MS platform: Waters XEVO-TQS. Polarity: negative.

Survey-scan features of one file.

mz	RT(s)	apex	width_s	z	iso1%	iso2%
216.322	18	2.9e6	16	-	-	-
207.808	18	2.5e6	13	-	-	-
281.173	18	2.3e6	16	-	-	-
147.179	21	3.3e6	16	-	-	-
146.475	21	3.3e6	16	-	-	-
337.508	21	2.3e6	21	-	-	-
146.987	26	5.9e6	18	-	-	-
147.051	26	4.5e6	16	-	-	-
127.845	26	2.3e6	16	-	-	-
146.667	29	4.0e6	16	-	-	-
61.451	29	2.4e6	18	-	-	-
125.476	67	6.7e6	66	-	-	-
125.412	67	6.5e6	55	-	-	-
213.121	67	5.3e6	18	-	-	-
212.481	67	5.2e6	34	-	-	-
124.195	70	6.7e6	69	-	-	-
116.384	70	4.8e6	40	-	-	-
126.180	72	7.4e6	50	-	-	-
150.573	72	6.3e6	47	-	-	-
326.177	72	4.8e6	58	-	-	-
311.646	75	4.1e6	40	-	-	-
114.336	75	4.0e6	50	-	-	-
256.462	78	5.7e6	47	-	-	-
311.966	78	3.5e6	32	-	-	-
147.051	80	5.7e6	29	-	-	-
201.022	80	4.2e6	24	-	-	-
325.665	80	4.0e6	58	-	-	-
297.434	80	3.9e6	26	-	-	-
312.350	80	2.8e6	24	-	-	-
146.859	83	5.1e6	32	-	-	-
325.921	83	3.7e6	34	-	-	-
326.241	83	3.6e6	53	-	-	-
123.427	85	7.3e6	63	-	-	-
140.457	85	6.1e6	53	-	-	-
325.857	85	4.6e6	61	-	-	-
200.958	85	4.5e6	18	-	-	-
201.086	85	4.3e6	24	-	-	-
228.038	85	4.2e6	29	-	-	-
340.069	85	3.7e6	21	-	-	-
364.971	85	3.6e6	18	-	-	-
312.030	85	2.8e6	32	-	-	-
228.166	88	6.2e6	18	-	-	-
228.102	88	4.9e6	16	-	-	-
123.363	88	4.8e6	63	-	-	-
200.829	88	4.1e6	16	-	-	-
200.765	88	4.0e6	32	-	-	-
336.932	88	3.2e6	16	-	-	-
337.124	88	3.0e6	13	-	-	-
201.214	88	2.6e6	13	-	-	-
365.227	91	3.5e6	16	-	-	-
311.710	91	3.5e6	50	-	-	-
312.222	91	3.1e6	53	-	-	-
178.486	93	6.5e6	42	-	-	-
146.667	93	5.7e6	29	-	-	-
338.533	93	3.8e6	29	-	-	-
284.566	93	3.6e6	45	-	-	-
340.325	93	3.2e6	13	-	-	-
326.305	96	3.9e6	29	-	-	-
339.621	96	3.5e6	13	-	-	-
214.338	96	3.4e6	21	-	-	-
254.542	96	3.2e6	29	-	-	-
179.382	99	6.8e6	55	-	-	-
179.447	99	5.1e6	50	-	-	-
151.341	99	4.8e6	53	-	-	-
326.049	99	3.9e6	55	-	-	-
312.286	99	3.6e6	47	-	-	-
337.060	99	3.2e6	16	-	-	-
533.645	101	7.2e6	18	-	-	-
453.822	101	6.7e6	16	-	-	-
312.158	101	4.5e6	21	-	-	-
437.947	104	7.1e6	11	-	-	-
339.557	104	3.8e6	34	-	-	-
199.293	107	6.7e6	13	-	-	-
162.673	107	6.6e6	32	-	-	-
163.057	107	6.3e6	18	-	-	-
199.421	107	6.3e6	16	-	-	-
199.357	107	6.2e6	21	-	-	-
424.056	107	5.2e6	13	-	-	-
136.680	107	5.1e6	37	-	-	-
200.125	107	4.4e6	16	-	-	-
221.892	107	4.3e6	29	-	-	-
223.237	107	2.6e6	18	-	-	-
209.536	109	7.6e6	16	-	-	-
160.944	109	7.4e6	32	-	-	-
135.143	109	6.9e6	37	-	-	-
160.880	109	6.9e6	29	-	-	-
223.749	109	6.4e6	26	-	-	-
136.936	109	6.1e6	11	-	-	-
137.000	109	5.9e6	29	-	-	-
136.872	109	5.1e6	32	-	-	-
136.808	109	5.1e6	11	-	-	-
132.646	109	4.9e6	45	-	-	-
132.966	109	4.8e6	32	-	-	-
195.196	109	4.7e6	24	-	-	-
184.888	109	4.7e6	16	-	-	-
137.128	109	4.2e6	29	-	-	-
132.582	109	4.0e6	40	-	-	-
162.353	109	4.0e6	29	-	-	-
184.760	109	3.7e6	18	-	-	-
225.605	109	2.9e6	24	-	-	-
182.456	112	7.6e6	13	-	-	-
183.096	112	6.6e6	13	-	-	-
223.941	112	6.1e6	24	-	-	-
185.016	112	5.5e6	16	-	-	-
183.224	112	5.1e6	13	-	-	-
132.710	112	5.1e6	16	-	-	-
182.391	112	5.1e6	13	-	-	-
184.504	112	4.7e6	21	-	-	-
223.813	112	4.7e6	26	-	-	-
132.518	112	4.5e6	29	-	-	-
161.200	112	4.3e6	29	-	-	-
224.005	112	4.3e6	29	-	-	-
184.824	112	3.9e6	16	-	-	-
164.658	112	3.8e6	11	-	-	-
162.289	112	3.7e6	26	-	-	-
225.989	112	3.3e6	24	-	-	-
199.229	112	3.3e6	24	-	-	-
184.568	112	3.1e6	18	-	-	-
162.865	114	7.3e6	32	-	-	-
185.080	114	6.2e6	16	-	-	-
161.008	114	5.9e6	34	-	-	-
162.929	114	5.8e6	29	-	-	-
223.621	114	5.2e6	29	-	-	-
223.557	114	5.1e6	32	-	-	-
221.572	114	4.7e6	32	-	-	-
223.493	114	4.3e6	37	-	-	-
221.956	114	4.0e6	16	-	-	-
221.636	114	3.8e6	32	-	-	-
221.700	114	3.8e6	34	-	-	-
223.301	114	3.8e6	37	-	-	-
223.365	114	3.6e6	32	-	-	-
221.380	114	3.5e6	24	-	-	-
93.080	114	3.1e6	32	-	-	-
160.816	117	7.6e6	34	-	-	-
155.887	117	6.6e6	16	-	-	-
160.496	117	6.5e6	29	-	-	-
223.877	117	5.7e6	32	-	-	-
160.432	117	5.7e6	21	-	-	-
155.951	117	5.2e6	24	-	-	-
155.566	117	5.1e6	24	-	-	-
155.758	117	4.9e6	16	-	-	-
257.615	117	4.7e6	21	-	-	-
184.952	117	4.6e6	21	-	-	-
161.136	117	4.5e6	32	-	-	-
160.304	117	4.5e6	21	-	-	-
257.551	117	4.4e6	18	-	-	-
185.144	117	4.4e6	24	-	-	-
221.764	117	4.3e6	24	-	-	-
257.807	117	4.0e6	11	-	-	-
257.743	117	4.0e6	21	-	-	-
257.935	117	3.9e6	21	-	-	-
155.502	117	3.5e6	21	-	-	-
257.871	117	3.1e6	21	-	-	-
225.541	117	2.9e6	16	-	-	-
160.624	120	7.6e6	29	-	-	-
162.609	120	7.3e6	32	-	-	-
162.481	120	6.3e6	29	-	-	-
162.993	120	6.0e6	32	-	-	-
225.733	120	3.0e6	13	-	-	-
257.679	120	2.8e6	13	-	-	-
257.487	120	2.7e6	21	-	-	-
93.016	120	2.6e6	29	-	-	-
160.240	120	2.6e6	21	-	-	-
223.685	122	4.4e6	29	-	-	-
221.828	122	3.6e6	29	-	-	-
402.163	122	3.2e6	24	-	-	-
257.999	122	3.0e6	18	-	-	-
157.679	122	3.0e6	26	-	-	-
312.094	122	2.2e6	26	-	-	-
133.094	125	5.7e6	45	-	-	-
132.838	125	4.5e6	40	-	-	-
92.888	125	2.9e6	37	-	-	-
93.144	125	1.9e6	16	-	-	-
339.685	125	1.8e6	18	-	-	-
161.072	128	6.1e6	26	-	-	-
132.774	128	5.6e6	21	-	-	-
162.417	128	5.5e6	29	-	-	-
164.850	128	5.1e6	29	-	-	-
164.914	128	3.9e6	24	-	-	-
164.593	128	3.2e6	24	-	-	-
164.978	128	3.1e6	18	-	-	-
325.921	128	2.4e6	13	-	-	-
92.759	128	2.3e6	29	-	-	-
94.744	128	2.2e6	18	-	-	-
94.680	128	1.9e6	18	-	-	-
402.099	130	3.3e6	18	-	-	-
132.454	130	3.1e6	13	-	-	-
402.035	130	2.2e6	24	-	-	-
339.749	130	1.5e6	13	-	-	-
401.843	133	3.2e6	13	-	-	-
430.009	133	2.8e6	16	-	-	-
402.291	133	2.1e6	18	-	-	-
402.355	133	2.0e6	24	-	-	-
429.881	133	1.8e6	16	-	-	-
95.000	133	1.7e6	18	-	-	-
403.764	133	1.6e6	16	-	-	-
133.158	136	3.6e6	16	-	-	-
430.073	136	3.3e6	13	-	-	-
432.314	136	1.9e6	11	-	-	-
404.084	136	1.4e6	13	-	-	-
403.828	138	2.6e6	11	-	-	-
429.945	138	1.6e6	18	-	-	-
258.767	141	1.6e6	11	-	-	-
160.688	146	7.3e6	13	-	-	-
160.752	146	7.1e6	16	-	-	-
162.545	146	5.9e6	13	-	-	-
160.624	146	5.6e6	13	-	-	-
284.118	146	5.2e6	40	-	-	-
134.375	146	4.7e6	16	-	-	-
160.432	146	4.1e6	18	-	-	-
164.786	146	3.5e6	16	-	-	-
155.438	146	3.3e6	11	-	-	-
200.573	146	3.0e6	55	-	-	-
253.197	146	2.6e6	61	-	-	-
195.260	149	7.3e6	11	-	-	-
199.421	149	7.1e6	11	-	-	-
196.156	149	6.8e6	11	-	-	-
199.357	149	6.8e6	16	-	-	-
195.196	149	6.3e6	11	-	-	-
223.941	149	5.6e6	34	-	-	-
199.293	149	5.1e6	11	-	-	-
256.078	149	4.8e6	26	-	-	-
201.726	149	4.6e6	18	-	-	-
284.182	149	4.5e6	97	-	-	-
223.429	149	4.5e6	34	-	-	-
199.229	149	4.4e6	11	-	-	-
477.827	149	4.4e6	47	-	-	-
201.342	149	3.1e6	32	-	-	-
296.602	149	2.5e6	66	-	-	-
221.444	149	2.5e6	63	-	-	-
296.538	149	2.1e6	32	-	-	-
339.621	149	2.0e6	16	-	-	-
123.491	151	7.5e6	61	-	-	-
255.886	151	7.1e6	16	-	-	-
255.694	151	6.1e6	18	-	-	-
255.950	151	6.1e6	18	-	-	-
162.481	151	4.6e6	11	-	-	-
179.447	151	3.9e6	45	-	-	-
221.828	151	3.3e6	40	-	-	-
297.434	151	3.3e6	26	-	-	-
257.807	151	3.3e6	16	-	-	-
221.892	151	3.1e6	76	-	-	-
221.764	151	2.9e6	45	-	-	-
257.679	151	2.3e6	21	-	-	-
252.941	151	2.3e6	26	-	-	-
255.630	154	7.0e6	32	-	-	-
126.180	154	7.0e6	55	-	-	-
124.195	154	6.9e6	55	-	-	-
255.822	154	6.5e6	18	-	-	-
150.829	154	6.2e6	105	-	-	-
151.149	154	5.8e6	55	-	-	-
179.382	154	5.1e6	97	-	-	-
221.572	154	4.0e6	61	-	-	-
221.700	154	3.9e6	24	-	-	-
221.508	154	3.8e6	34	-	-	-
223.493	154	3.7e6	37	-	-	-
223.237	154	3.4e6	18	-	-	-
221.956	154	2.8e6	47	-	-	-
225.989	154	2.7e6	63	-	-	-
326.305	154	2.2e6	42	-	-	-
255.566	157	7.7e6	32	-	-	-
150.765	157	7.6e6	69	-	-	-
150.957	157	7.6e6	63	-	-	-
450.430	157	6.7e6	84	-	-	-
178.614	157	6.6e6	119	-	-	-
256.014	157	6.1e6	32	-	-	-
223.685	157	4.2e6	32	-	-	-
365.227	157	2.6e6	16	-	-	-
478.723	157	2.3e6	47	-	-	-
125.412	159	6.3e6	42	-	-	-
449.661	159	3.7e6	13	-	-	-
325.537	159	3.5e6	42	-	-	-
225.861	159	2.9e6	29	-	-	-
312.286	159	2.9e6	71	-	-	-
225.797	159	2.7e6	34	-	-	-
364.779	159	2.7e6	11	-	-	-
364.971	159	2.3e6	37	-	-	-
478.851	159	2.1e6	32	-	-	-
200.509	159	1.9e6	45	-	-	-
225.925	159	1.9e6	16	-	-	-
312.350	159	1.9e6	34	-	-	-
151.021	162	6.7e6	87	-	-	-
123.363	162	6.2e6	55	-	-	-
151.213	162	5.2e6	74	-	-	-
284.502	162	5.0e6	26	-	-	-
150.573	162	3.7e6	119	-	-	-
200.637	162	3.6e6	61	-	-	-
364.907	162	2.3e6	21	-	-	-
252.813	162	2.1e6	37	-	-	-
299.162	162	2.0e6	16	-	-	-
127.588	162	1.9e6	16	-	-	-
365.419	162	1.9e6	26	-	-	-
179.639	162	1.7e6	21	-	-	-
123.427	165	7.0e6	58	-	-	-
140.457	165	6.4e6	55	-	-	-
150.893	165	6.4e6	108	-	-	-
62.091	165	5.8e6	21	-	-	-
283.926	165	4.4e6	95	-	-	-
225.669	165	4.2e6	16	-	-	-
61.643	165	3.9e6	95	-	-	-
224.069	165	3.4e6	26	-	-	-
224.133	165	3.3e6	18	-	-	-
180.215	165	1.9e6	16	-	-	-
451.582	165	1.5e6	13	-	-	-
150.637	167	5.0e6	103	-	-	-
223.813	167	4.8e6	47	-	-	-
223.621	167	4.2e6	29	-	-	-
146.859	167	3.7e6	61	-	-	-
124.259	167	3.4e6	134	-	-	-
201.278	167	3.2e6	50	-	-	-
268.946	167	1.6e6	16	-	-	-
151.085	170	6.9e6	76	-	-	-
298.842	170	2.1e6	42	-	-	-
214.210	170	2.1e6	55	-	-	-
337.060	170	1.7e6	24	-	-	-
311.902	170	1.6e6	26	-	-	-
200.765	172	3.3e6	55	-	-	-
151.277	175	6.0e6	55	-	-	-
201.086	175	3.9e6	53	-	-	-
325.921	175	3.1e6	26	-	-	-
298.586	175	2.6e6	29	-	-	-
253.005	175	2.4e6	26	-	-	-
128.101	175	2.0e6	42	-	-	-
326.241	175	2.0e6	32	-	-	-
150.701	178	6.1e6	58	-	-	-
171.060	178	2.3e6	13	-	-	-
479.427	178	2.1e6	16	-	-	-
253.133	178	1.8e6	21	-	-	-
212.737	180	7.1e6	42	-	-	-
125.476	180	6.7e6	55	-	-	-
212.481	180	6.2e6	42	-	-	-
213.057	180	5.8e6	45	-	-	-
212.417	180	5.2e6	29	-	-	-
201.022	180	4.3e6	63	-	-	-
126.244	180	3.9e6	61	-	-	-
201.214	180	3.8e6	40	-	-	-
213.185	180	3.5e6	42	-	-	-
150.445	180	2.3e6	26	-	-	-
221.380	180	2.1e6	42	-	-	-
156.911	180	1.9e6	37	-	-	-
179.831	180	1.8e6	29	-	-	-
212.545	183	7.5e6	29	-	-	-
212.673	183	7.2e6	50	-	-	-
216.322	183	3.8e6	34	-	-	-
216.258	183	2.8e6	24	-	-	-
123.299	183	2.5e6	45	-	-	-
146.411	183	1.8e6	18	-	-	-
217.347	186	7.0e6	34	-	-	-
212.993	186	5.9e6	50	-	-	-
215.106	186	5.8e6	40	-	-	-
200.958	186	5.0e6	50	-	-	-
215.170	186	4.3e6	34	-	-	-
147.179	186	4.1e6	47	-	-	-
151.341	186	3.6e6	55	-	-	-
147.115	186	3.2e6	53	-	-	-
298.650	186	2.8e6	40	-	-	-
215.234	186	2.7e6	42	-	-	-
298.714	186	2.7e6	40	-	-	-
299.162	186	2.7e6	16	-	-	-
225.605	186	2.3e6	63	-	-	-
203.198	186	2.2e6	21	-	-	-
299.226	186	2.2e6	34	-	-	-
217.923	186	2.0e6	37	-	-	-
217.795	186	1.7e6	13	-	-	-
212.865	188	7.4e6	45	-	-	-
201.150	188	4.9e6	13	-	-	-
223.749	188	4.5e6	13	-	-	-
223.877	188	4.0e6	53	-	-	-
213.249	188	3.6e6	21	-	-	-
298.970	188	3.3e6	16	-	-	-
146.539	188	2.9e6	13	-	-	-
299.098	188	2.6e6	50	-	-	-
225.477	188	2.4e6	18	-	-	-
212.225	188	2.4e6	32	-	-	-
298.458	188	2.1e6	37	-	-	-
157.039	188	2.0e6	21	-	-	-
380.719	188	1.9e6	16	-	-	-
135.079	188	1.9e6	37	-	-	-
364.779	188	1.4e6	13	-	-	-
479.555	188	1.3e6	24	-	-	-
212.929	191	7.6e6	45	-	-	-
215.042	191	7.0e6	47	-	-	-
216.386	191	6.7e6	47	-	-	-
200.894	191	4.5e6	47	-	-	-
178.486	191	4.2e6	119	-	-	-
217.411	191	4.1e6	50	-	-	-
200.829	191	4.1e6	50	-	-	-
298.522	191	3.8e6	8	-	-	-
200.701	191	3.3e6	50	-	-	-
207.680	191	3.0e6	37	-	-	-
221.636	191	2.5e6	55	-	-	-
207.616	191	2.4e6	34	-	-	-
207.872	191	2.4e6	45	-	-	-
479.235	191	2.2e6	42	-	-	-
298.394	191	1.9e6	24	-	-	-
218.179	191	1.8e6	24	-	-	-
61.771	194	4.4e6	45	-	-	-
146.731	194	4.2e6	37	-	-	-
208.064	194	3.7e6	13	-	-	-
147.244	194	3.0e6	74	-	-	-
